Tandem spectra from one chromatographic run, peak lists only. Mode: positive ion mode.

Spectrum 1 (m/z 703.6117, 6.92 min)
89.0794 18
93.0888 13
95.1056 23
109.1242 27
117.1155 10
119.1095 22
121.1252 10
124.1072 12
133.1159 18
145.1305 12
184.1155 22
187.1845 11
189.2100 11
191.2211 10
227.2520 26
257.2801 10
283.3252 67
284.3262 42
311.3572 12
341.3926 63
342.3957 28
401.4312 32
521.4980 10
699.6141 54
700.1341 11
700.6188 105
701.6311 297
703.6127 999

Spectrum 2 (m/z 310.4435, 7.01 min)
79.0855 210
81.1043 441
82.1074 254
86.0941 315
93.1102 585
95.1245 778
97.1051 453
100.1184 265
105.0952 265
107.1278 232
108.1388 215
111.1291 331
114.1401 822
121.1518 370
125.1513 392
128.1617 464
133.1604 475
135.1725 260
142.1820 430
146.1384 243
149.1957 999
153.1945 629
156.2061 337
157.2050 232
165.1917 232
189.2377 232
206.9829 248
255.3172 353

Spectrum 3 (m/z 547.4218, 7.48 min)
171.1379 859
172.1421 71
227.2009 999
228.2040 133
311.2958 178

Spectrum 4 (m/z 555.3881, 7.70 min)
89.0584 8
105.0685 8
107.0838 5
133.0842 15
135.1151 6
175.1500 5
177.1105 11
195.1163 6
227.2015 12
283.1732 10
312.2978 6
509.3854 5
535.4565 16
536.4606 9
553.4115 16
555.3879 999

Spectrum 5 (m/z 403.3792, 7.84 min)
83.0879 36
85.0992 258
89.0585 922
108.0673 37
109.0674 51
119.0831 41
123.1139 37
127.1495 66
133.0846 326
134.0143 36
141.1630 35
145.0970 37
146.0925 30
151.0048 51
151.0961 999
152.0998 65
154.1642 38
163.0602 52
165.0769 44
197.2249 42
271.2442 33
274.1374 32
305.1043 50
311.2891 83
312.3007 34
403.3805 143

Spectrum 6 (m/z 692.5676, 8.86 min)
199.1687 204
227.2008 999
228.2054 137
255.2319 978
256.2359 181
283.2624 227
311.2939 50
497.3586 32
692.5672 351

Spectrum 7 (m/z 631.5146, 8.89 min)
227.2003 984
228.2035 137
255.2317 999
256.2348 135

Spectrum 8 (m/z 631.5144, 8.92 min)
199.1689 89
227.2003 999
228.2041 133
255.2315 989
256.2357 155
283.2631 67

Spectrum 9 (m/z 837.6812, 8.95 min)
115.1099 7
117.0912 10
173.1522 6
175.1326 10
227.1993 16
253.2189 8
255.2338 9
283.2633 23
284.2684 7
311.2941 67
312.2985 35
313.3065 7
833.6496 12
833.7314 5
834.6510 11
834.7318 7
835.5671 9
835.6752 9
837.6799 999

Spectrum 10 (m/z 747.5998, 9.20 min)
227.2006 920
228.2042 132
255.2326 999
256.2357 159
283.2635 853
284.2666 191

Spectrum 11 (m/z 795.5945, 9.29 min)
97.0983 7
175.1315 6
199.1727 13
227.2009 121
228.2029 20
255.2306 51
256.2325 16
283.2611 94
284.2649 23
310.2819 19
311.2932 37
312.2988 9
327.3824 5
791.5579 11
792.5656 7
792.6516 80
793.4869 8
793.6556 35
795.5974 999

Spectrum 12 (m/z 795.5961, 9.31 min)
77.0594 12
101.0682 9
139.0726 12
144.0954 9
147.0823 10
173.1196 11
197.0758 14
227.1988 182
228.2056 48
229.2028 14
243.1988 10
255.2304 59
256.2315 29
283.2636 163
284.2680 40
309.2733 11
311.2953 58
351.2157 11
513.3201 15
514.3564 10
791.5295 10
791.6339 15
792.5366 15
792.6517 113
793.4876 36
793.5688 25
793.6581 109
795.5964 999

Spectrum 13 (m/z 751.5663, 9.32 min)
199.1685 8
227.2001 93
228.2022 23
255.2306 72
256.2345 10
283.2649 80
284.2685 22
311.2995 17
415.3436 8
469.3115 10
748.5491 11
748.6310 252
749.4999 9
749.6310 109
751.5681 999

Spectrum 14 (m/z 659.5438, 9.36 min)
227.1997 824
228.2009 104
255.2319 838
256.2344 210
283.2633 999
284.2704 75

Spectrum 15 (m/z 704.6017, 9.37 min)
85.0996 30
96.0824 32
159.1158 46
182.0862 45
199.1087 38
199.1674 58
200.1716 32
202.0594 33
227.1994 929
228.2020 90
246.1187 28
247.1901 33
255.2295 533
256.2396 104
258.2361 30
283.2642 916
284.2660 203
350.1580 66
422.2778 28
437.2134 29
463.2791 30
666.2817 45
670.6893 31
694.4607 28
701.4695 50
704.6007 999

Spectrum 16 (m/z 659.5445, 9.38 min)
199.1698 49
227.2001 976
228.2015 117
255.2318 708
256.2337 100
283.2629 999
284.2657 148

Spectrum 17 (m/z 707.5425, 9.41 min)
143.1407 6
193.1341 7
227.1713 8
227.2026 22
228.2037 7
243.2062 6
256.2563 6
283.2628 31
284.2669 16
309.2785 8
310.2836 7
311.2958 13
352.1711 6
425.2907 6
462.3053 9
684.4134 6
687.5869 6
703.4976 12
703.7836 6
704.4917 14
704.5497 14
704.6026 67
705.6069 30
707.5416 999

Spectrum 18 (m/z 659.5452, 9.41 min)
85.1003 108
107.0680 59
123.1190 53
195.1123 64
199.1696 237
227.0171 30
227.1991 880
228.2046 325
233.0367 50
255.1981 96
255.2311 498
256.2361 47
261.1794 56
273.2808 80
283.2614 999
284.2377 55
284.2649 161
285.2681 39
311.2925 173
312.3011 65
357.2828 58
441.3647 41
459.2726 44
504.4565 38
511.7740 41
598.3560 46
657.3597 112

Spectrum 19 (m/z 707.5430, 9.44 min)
104.0570 27
111.1114 30
115.0784 30
130.1187 36
133.0983 38
163.1099 20
165.0879 22
172.1167 27
184.0766 38
227.1415 26
227.2019 49
255.2307 61
283.2597 79
284.2594 32
299.2538 29
311.2867 53
330.3018 25
517.3509 22
609.6729 39
663.4337 26
703.4963 59
704.4951 52
704.5963 80
705.4270 68
705.4985 22
705.5884 79
705.7394 24
707.5430 999

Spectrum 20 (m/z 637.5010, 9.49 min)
121.1007 22
123.1144 36
227.1987 102
228.2000 16
255.2296 29
283.2647 36
293.1567 15
296.2899 32
309.2783 70
311.3008 51
312.2969 28
405.3516 18
497.4123 34
525.4445 33
579.4860 20
618.6038 34
630.3254 15
633.2264 18
635.4075 35
635.6270 24
637.5013 999

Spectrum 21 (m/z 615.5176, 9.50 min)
97.1004 75
103.0379 43
109.0993 66
133.0846 47
199.1714 75
227.2027 850
228.2019 86
230.9193 38
255.2302 419
256.2343 75
283.2612 999
284.2660 109
311.2932 156
461.3875 45
597.4317 48
599.8834 45
612.5557 41
613.4233 66
613.5814 48
613.6539 32

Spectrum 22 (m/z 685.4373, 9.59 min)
175.1454 23
227.1960 30
255.2359 29
311.2848 25
315.2661 35
328.2142 15
332.4060 12
363.2387 26
384.3721 19
405.3118 20
440.2023 29
460.2900 23
465.3124 29
551.3234 28
608.3981 19
631.3651 26
658.6798 21
664.6274 11
681.6937 35
681.9960 28
682.4213 22
682.5344 36
682.6276 43
682.6744 20
685.4374 999

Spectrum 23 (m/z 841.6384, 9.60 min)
227.2014 7
255.2298 10
257.2418 6
283.2609 7
284.2671 8
285.2722 6
311.2981 6
837.6846 28
838.6957 13
841.6382 999

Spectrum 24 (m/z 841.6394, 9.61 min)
227.2007 6
255.2340 13
283.2651 14
284.2656 8
311.2961 7
837.6901 18
838.6885 8
841.6384 999

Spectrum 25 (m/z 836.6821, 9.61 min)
124.1186 32
227.2007 830
228.2036 170
237.9353 29
255.2328 692
256.2346 121
283.2626 857
284.2650 129
285.2718 65
311.2941 309
312.2943 124
557.3859 30
585.3957 27
613.4389 34
834.8196 26
836.6801 999

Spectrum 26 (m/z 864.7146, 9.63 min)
227.2003 158
255.2322 479
256.2355 87
283.2612 124
309.2832 145
311.2946 174
312.2929 69
389.1762 57
403.1864 93
429.1744 55
429.2140 52
431.1896 122
433.2331 53
434.2441 50
443.1815 78
445.2096 175
446.2088 193
447.2183 74
459.2197 155
460.2224 235
461.2288 84
505.2230 156
519.2446 126
533.2590 388
592.2798 71
593.2779 268
862.7001 121
864.7156 999

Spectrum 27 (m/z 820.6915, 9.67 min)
109.1011 34
187.1496 47
227.1957 68
228.2025 36
255.2321 140
256.2296 39
282.0002 14
282.2535 27
283.0938 13
283.2620 178
284.2047 14
284.2369 12
284.2666 62
311.2954 156
312.3033 35
313.7266 12
415.3436 30
443.3615 23
516.2535 30
569.4012 23
643.5665 15
811.3490 12
815.3812 29
816.7407 37
817.1990 30
817.6170 26
818.7034 22
820.6853 999

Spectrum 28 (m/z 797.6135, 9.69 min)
227.1964 5
255.2374 7
312.2996 6
513.3380 6
541.3750 6
793.6581 6
794.6601 5
797.6124 999

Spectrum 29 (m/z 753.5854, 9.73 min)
115.0860 11
175.1293 8
255.2309 12
256.2326 9
285.2681 8
311.2967 8
364.3327 12
399.3635 7
410.2994 9
412.3202 9
494.4572 10
552.7268 8
560.1565 12
710.3948 5
732.5441 9
739.4713 5
742.8148 6
747.0956 7
750.1899 8
750.4657 10
750.5772 9
750.6382 9
751.4828 11
751.5297 5
751.6046 11
753.5867 999

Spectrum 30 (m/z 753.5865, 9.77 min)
255.0334 5
309.2828 10
417.2401 6
469.3087 8
751.6277 11
753.5866 999

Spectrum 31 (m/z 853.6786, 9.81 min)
283.2679 10
311.2898 8
312.2976 6
569.4141 8
849.7340 10
850.7183 7
853.6765 999

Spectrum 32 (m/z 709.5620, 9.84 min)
191.1513 11
279.2242 8
284.2718 9
429.3261 7
542.3381 8
645.0331 8
667.3781 5
704.6502 6
705.0779 6
707.4554 8
709.5614 999

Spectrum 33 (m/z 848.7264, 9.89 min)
238.1965 34
283.2643 999
284.2673 253
311.2949 789
312.2956 205
569.4018 56
597.4363 56
848.7203 390

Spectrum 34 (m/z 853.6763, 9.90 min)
283.2629 12
284.2676 10
311.2968 15
312.2982 10
849.7386 10
850.7211 5
853.6771 999

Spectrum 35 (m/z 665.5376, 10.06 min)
93.0672 10
115.1048 13
117.0821 11
140.0956 9
145.1004 12
164.1380 12
175.1346 10
219.1735 12
227.1985 14
244.1118 9
264.2476 9
283.2731 13
284.2680 21
286.2539 10
309.2729 18
311.2912 16
312.2976 12
314.3056 9
383.1469 13
439.3548 9
495.2613 9
547.4691 12
629.4279 9
642.8301 10
656.1616 9
660.9663 9
663.4358 11
665.5350 999

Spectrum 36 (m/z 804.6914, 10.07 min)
283.2635 999
284.2659 188
311.2951 980
312.2978 199
804.6971 381

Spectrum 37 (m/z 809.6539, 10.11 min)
102.0652 18
115.0578 16
133.0665 23
133.1017 19
156.1065 23
168.0312 18
181.1218 21
312.3121 19
330.2464 26
343.7521 21
401.2430 17
435.1983 19
437.2897 26
440.8423 16
565.7921 18
612.1100 18
638.6193 17
668.6143 19
675.7268 20
694.9178 20
714.5635 21
756.2272 18
766.1254 22
805.7095 26
806.6837 28
807.6804 16
807.7224 22
809.6483 999

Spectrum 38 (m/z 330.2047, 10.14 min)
83.0590 49
124.0857 637
148.0872 158
165.0905 54
165.1127 367
166.0993 96
166.9239 46
189.1114 74
207.1221 999
208.1296 187
209.1942 57
220.8871 47
226.8882 67
227.1989 49
227.8962 53
228.0201 54
230.1414 40
236.8763 47
256.1644 71
264.8683 59
282.8833 195
284.1801 40
284.8765 76
288.0416 57
306.9181 43
308.8940 86
328.3559 47
330.2055 43

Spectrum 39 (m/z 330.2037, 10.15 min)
90.9451 70
95.0836 82
111.0807 75
124.0855 999
125.0925 179
145.0420 70
148.0852 277
165.1124 408
166.1192 114
172.0818 91
207.1241 880
208.1250 193
208.8840 102
214.8815 121
223.1402 84
226.8997 114
230.1442 77
231.1445 75
234.9065 86
256.8243 88
264.8691 79
265.1646 112
273.1583 82
282.8907 72
305.8807 88
308.8962 251
309.8597 82
313.2354 93

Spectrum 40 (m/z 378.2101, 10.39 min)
97.0966 89
151.0159 110
160.9809 132
178.8945 91
178.9957 141
184.0872 98
186.0048 144
188.0159 151
203.0494 93
222.8487 96
225.0377 129
273.9267 98
276.8747 141
289.8712 105
314.3564 108
333.1774 170
335.1717 518
336.1704 180
337.1831 237
337.3414 91
337.8727 122
351.8440 96
352.7465 129
353.1935 103
353.7979 113
354.8533 132
355.1945 999
356.2012 481

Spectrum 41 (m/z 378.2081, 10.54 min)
111.9843 121
134.9892 140
140.9998 167
149.9862 110
150.0055 135
163.0109 234
182.8820 164
193.0666 110
203.0540 116
205.0713 116
208.8819 151
209.0231 143
221.8601 113
226.8938 121
227.2014 250
239.8859 110
262.0622 127
288.9087 140
314.8068 154
329.8417 170
330.8064 124
331.1579 167
337.1854 431
351.1656 186
353.1757 272
354.1817 113
355.1933 999
356.2007 329

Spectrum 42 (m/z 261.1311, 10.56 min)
113.9611 127
131.9747 116
150.9944 105
159.9590 52
161.9733 109
192.8887 94
214.0145 105
214.9252 131
218.8780 228
218.9776 71
219.8027 56
219.9387 120
229.9444 176
231.9190 123
237.0103 94
238.9422 191
244.9023 120
245.9118 172
249.9092 86
255.9166 131
259.0891 153
261.1296 999

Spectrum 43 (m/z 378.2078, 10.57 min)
97.1016 89
138.9816 111
165.0058 91
179.0475 107
208.8376 99
227.2045 85
228.2058 103
229.2027 97
240.9142 91
255.0598 188
277.3237 101
281.0963 95
312.8423 99
331.1368 109
334.1766 159
335.1653 229
335.8702 85
336.1676 103
336.8255 103
337.1825 122
338.1894 91
353.1765 260
353.2077 114
355.1955 999
356.1986 322
357.1913 109
359.8451 85
361.7920 107

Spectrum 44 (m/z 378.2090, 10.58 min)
109.0994 76
163.0129 78
165.0359 127
167.0120 98
179.1830 82
179.8888 78
188.0193 82
193.0629 82
199.0156 80
215.0530 118
227.2062 104
227.8118 78
291.8249 78
293.8109 80
321.0647 104
333.1551 113
334.8254 96
335.1680 382
336.1770 237
337.1860 107
345.8226 78
351.1638 291
353.1723 226
353.2096 87
355.1909 999
356.1862 151
357.2137 151
378.2122 93

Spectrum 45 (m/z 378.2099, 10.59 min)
149.0089 117
151.1499 103
174.0124 95
189.0373 124
197.0342 108
199.0031 101
203.0220 103
204.9981 169
215.0065 106
226.8931 101
227.2035 133
237.8841 119
249.9080 99
269.8401 122
288.0298 95
330.8549 124
331.1421 146
332.8608 218
333.3525 106
334.1426 128
335.1658 610
336.1673 106
337.1852 97
351.1613 173
353.1794 218
354.1836 99
355.1868 999
356.1943 500

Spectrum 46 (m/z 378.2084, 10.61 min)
81.0677 162
131.9792 209
134.9895 285
138.9826 146
141.9535 127
160.9722 130
165.0351 149
166.0096 127
179.0472 197
191.0193 127
222.0264 124
227.0560 159
253.8760 124
286.0935 152
287.8285 181
332.8816 143
333.1534 235
335.1657 644
335.2035 178
336.1718 197
337.1800 216
353.1743 219
355.1903 999
356.1913 336
368.8600 146
373.2320 159
376.1834 124
378.2114 140

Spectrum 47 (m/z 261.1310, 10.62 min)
90.9494 100
91.9640 155
127.0199 100
147.0342 155
157.9694 96
161.0469 105
175.9842 150
209.1239 142
222.0221 180
226.8960 84
234.0565 184
236.8169 113
236.9569 171
237.1296 84
237.1539 54
237.2668 50
238.0091 113
239.8866 105
241.8791 96
244.1672 121
254.8788 109
261.1282 999

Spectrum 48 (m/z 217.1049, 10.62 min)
100.9396 96
113.9630 119
115.9759 196
128.9530 90
130.9677 100
133.9824 93
134.9644 106
146.9637 93
148.9732 106
152.9975 84
192.9623 90
197.0006 125
200.0096 116
200.8625 112
206.8874 106
212.9595 96
217.1057 999

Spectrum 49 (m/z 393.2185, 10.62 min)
128.9653 123
130.9392 140
131.9855 112
142.0077 188
147.9959 164
149.0213 174
159.9719 116
167.0315 150
211.0471 119
240.9173 126
289.1566 177
298.8204 130
324.7977 177
327.1590 150
329.1742 440
336.1666 218
337.3338 130
338.3508 157
345.1866 235
347.1917 999
349.7931 174
349.8235 116
350.1864 130
350.9317 119
354.2840 140
363.7895 136
365.2003 119
388.1937 126

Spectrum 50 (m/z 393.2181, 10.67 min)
89.9378 97
112.9696 110
134.0985 102
144.0030 94
147.0114 94
147.1164 110
149.0263 243
180.9965 105
267.1114 113
276.7698 97
277.0997 113
295.3478 99
304.8824 102
309.1509 105
327.1539 190
328.8545 97
329.1739 386
330.1891 135
334.8387 108
347.1868 999
348.1904 160
349.1845 149
350.8291 132
353.8242 113
354.1815 177
364.2105 102
365.1934 381
389.2442 132

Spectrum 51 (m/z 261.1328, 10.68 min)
97.9658 124
113.9621 105
153.9560 109
170.9455 109
178.9176 80
187.9946 124
191.9774 116
192.9228 138
193.0016 149
195.8938 156
203.9309 47
208.9448 156
237.9417 116
240.8976 178
253.8828 116
254.8188 116
254.9648 69
255.3065 51
261.1305 999

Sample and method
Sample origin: Homo sapiens
Mass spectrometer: maXis
Extract: 90% ethanol-water
Material: feces (swab extract)
Project: AMG Veg 500 09222016
Accession: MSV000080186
